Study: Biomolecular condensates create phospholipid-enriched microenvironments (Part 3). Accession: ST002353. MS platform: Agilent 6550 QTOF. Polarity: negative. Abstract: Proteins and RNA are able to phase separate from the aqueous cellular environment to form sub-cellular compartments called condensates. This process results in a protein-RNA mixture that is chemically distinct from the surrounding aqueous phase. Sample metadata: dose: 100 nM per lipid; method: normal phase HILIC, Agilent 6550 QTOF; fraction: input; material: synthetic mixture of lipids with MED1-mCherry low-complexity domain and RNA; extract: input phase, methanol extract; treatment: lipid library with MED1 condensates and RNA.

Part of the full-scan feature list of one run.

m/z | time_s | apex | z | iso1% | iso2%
118.993 | 178 | 3.2e4 | - | - | -
72.993 | 180 | 3.0e4 | - | - | -
249.978 | 181 | 3.1e4 | - | - | -
244.990 | 181 | 2.3e4 | - | - | -
182.996 | 182 | 2.2e4 | - | - | -
276.996 | 183 | 2.1e4 | - | - | -
483.038 | 184 | 2.4e4 | - | - | -
158.939 | 186 | 2.5e4 | - | - | -
119.035 | 192 | 3.2e4 | - | - | -
389.014 | 192 | 3.1e4 | - | - | -
168.988 | 198 | 3.6e4 | - | - | -
607.139 | 198 | 2.4e4 | - | - | -
227.202 | 201 | 2.7e4 | - | - | -
332.174 | 202 | 2.8e4 | - | - | -
130.945 | 202 | 2.4e4 | - | - | -
215.032 | 205 | 2.8e4 | - | - | -
335.042 | 207 | 3.7e4 | - | - | -
135.030 | 209 | 3.7e4 | - | - | -
149.046 | 212 | 3.5e4 | - | - | -
167.002 | 219 | 3.2e4 | - | - | -
191.056 | 224 | 3.9e4 | - | - | -
213.008 | 230 | 3.0e4 | - | - | -
445.075 | 238 | 4.0e4 | - | - | -
194.990 | 242 | 2.7e4 | - | - | -
153.990 | 242 | 2.6e4 | - | - | -
114.934 | 243 | 3.2e4 | - | - | -
72.993 | 243 | 2.5e4 | - | - | -
188.983 | 246 | 2.8e4 | - | - | -
72.993 | 258 | 2.5e4 | - | - | -
195.051 | 266 | 3.6e4 | - | - | -
393.011 | 283 | 2.9e4 | - | - | -
118.993 | 288 | 2.7e4 | - | - | -
194.991 | 289 | 2.7e4 | - | - | -
158.106 | 294 | 2.6e4 | - | - | -
249.977 | 295 | 2.4e4 | - | - | -
187.073 | 296 | 3.2e4 | - | - | -
188.982 | 305 | 3.9e4 | - | - | -
249.978 | 312 | 2.4e4 | - | - | -
194.990 | 324 | 2.4e4 | - | - | -
256.236 | 328 | 2.9e4 | - | - | -
